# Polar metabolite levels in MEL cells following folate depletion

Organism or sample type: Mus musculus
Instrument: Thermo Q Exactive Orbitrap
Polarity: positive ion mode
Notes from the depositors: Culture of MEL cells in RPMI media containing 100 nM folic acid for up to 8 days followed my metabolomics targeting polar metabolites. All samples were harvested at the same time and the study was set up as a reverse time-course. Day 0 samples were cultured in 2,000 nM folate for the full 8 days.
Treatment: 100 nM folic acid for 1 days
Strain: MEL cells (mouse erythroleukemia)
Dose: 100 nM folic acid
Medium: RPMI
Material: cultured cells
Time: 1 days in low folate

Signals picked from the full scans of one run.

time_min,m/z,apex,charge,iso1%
1.93,400.305,2.3e5,-,-
1.93,255.159,2.1e5,-,-
1.93,468.344,1.9e5,-,-
1.93,302.196,1.8e5,-,-
1.93,303.177,1.7e5,-,-
1.93,270.206,1.7e5,-,-
1.93,272.185,1.6e5,-,-
1.93,302.232,1.4e5,-,-
1.93,471.308,1.4e5,-,-
1.93,262.147,1.3e5,-,-
1.93,263.149,1.3e5,-,-
1.93,465.376,1.3e5,-,-
1.93,277.199,1.2e5,-,-
1.94,331.204,6.4e5,-,-
1.94,271.151,2.7e5,-,-
1.94,452.277,2.5e5,1,15
1.94,423.275,6.6e4,-,-
1.94,534.295,5.4e4,-,-
1.94,465.286,5.3e4,-,-
1.96,234.133,5.8e5,-,-
1.96,546.355,5.8e5,1,36
1.96,608.385,3.9e5,-,-
1.96,266.196,2.3e5,-,-
1.96,296.243,2.2e5,-,-
1.96,838.557,2.0e5,-,-
1.96,700.526,1.7e5,-,-
1.96,815.691,1.6e5,-,-
1.96,357.235,1.6e5,-,-
1.96,440.313,1.4e5,-,-
1.96,254.211,1.4e5,-,-
1.96,304.248,1.3e5,-,-
1.96,303.300,1.1e5,-,-
1.96,330.227,1.1e5,-,-
1.96,538.350,1.1e5,-,-
1.96,314.232,1.1e5,-,-
1.96,364.196,1.1e5,-,-
1.96,260.131,1.1e5,-,-
1.96,328.196,1.1e5,-,-
1.96,480.345,7.0e5,-,-
1.98,220.133,7.7e5,-,-
1.98,564.358,6.4e5,-,-
1.98,262.164,6.2e5,-,-
1.98,438.297,4.5e5,-,-
1.98,517.330,3.8e5,-,-
1.98,371.326,3.6e5,1,11
1.98,496.378,2.4e5,-,-
1.98,358.368,2.3e5,-,-
1.98,265.191,2.1e5,-,-
1.98,722.509,2.0e5,-,-
1.98,259.238,1.9e5,-,-
1.98,408.223,1.8e5,-,-
1.98,454.329,1.8e5,-,-
1.98,285.200,1.7e5,-,-
1.98,276.138,1.7e5,-,-
1.98,290.196,1.7e5,-,-
1.98,516.304,1.6e5,-,-
1.98,810.527,1.5e5,-,-
1.98,284.170,1.5e5,-,-
1.98,317.189,1.3e5,-,-
1.98,332.170,1.3e5,-,-
1.98,301.161,1.2e5,-,-
2.00,229.199,2.0e5,-,-
2.00,225.196,1.7e5,-,-
2.00,519.325,1.6e5,-,-
2.00,346.258,1.3e5,-,-
2.00,316.152,1.3e5,-,-
2.00,492.311,1.1e5,-,-
2.00,346.223,1.1e5,-,-
2.00,256.191,1.0e5,-,-
2.00,372.274,9.7e4,-,-
2.00,329.153,9.6e4,-,-
2.01,315.156,6.3e4,-,-
2.03,794.566,3.1e5,-,-
2.03,204.105,2.9e5,-,-
2.03,495.379,2.8e5,-,-
2.03,483.327,2.3e5,-,-
2.03,818.604,2.2e5,-,-
2.03,455.296,2.0e5,-,-
2.03,212.212,2.0e5,-,-
2.03,274.201,2.0e5,-,-
2.03,504.341,2.0e5,-,-
2.03,123.055,1.9e5,-,-
2.03,324.165,1.9e5,-,-
2.03,352.196,1.7e5,-,-
2.03,287.125,1.4e5,-,-
2.03,304.212,1.4e5,-,-
2.03,318.191,1.2e5,-,-
2.03,365.301,1.2e5,-,-
2.03,338.217,1.1e5,-,-
2.03,267.206,1.0e5,-,-
2.03,290.269,1.0e5,-,-
2.03,261.253,6.0e5,-,-
2.03,510.319,1.4e5,-,-
2.05,301.293,7.6e5,-,-
2.05,308.170,6.5e5,-,-
2.05,171.149,6.0e5,-,-
2.05,301.284,5.8e5,1,16
2.05,285.180,5.5e5,-,-
2.05,242.175,4.8e5,-,-
2.05,82.955,3.7e5,-,-
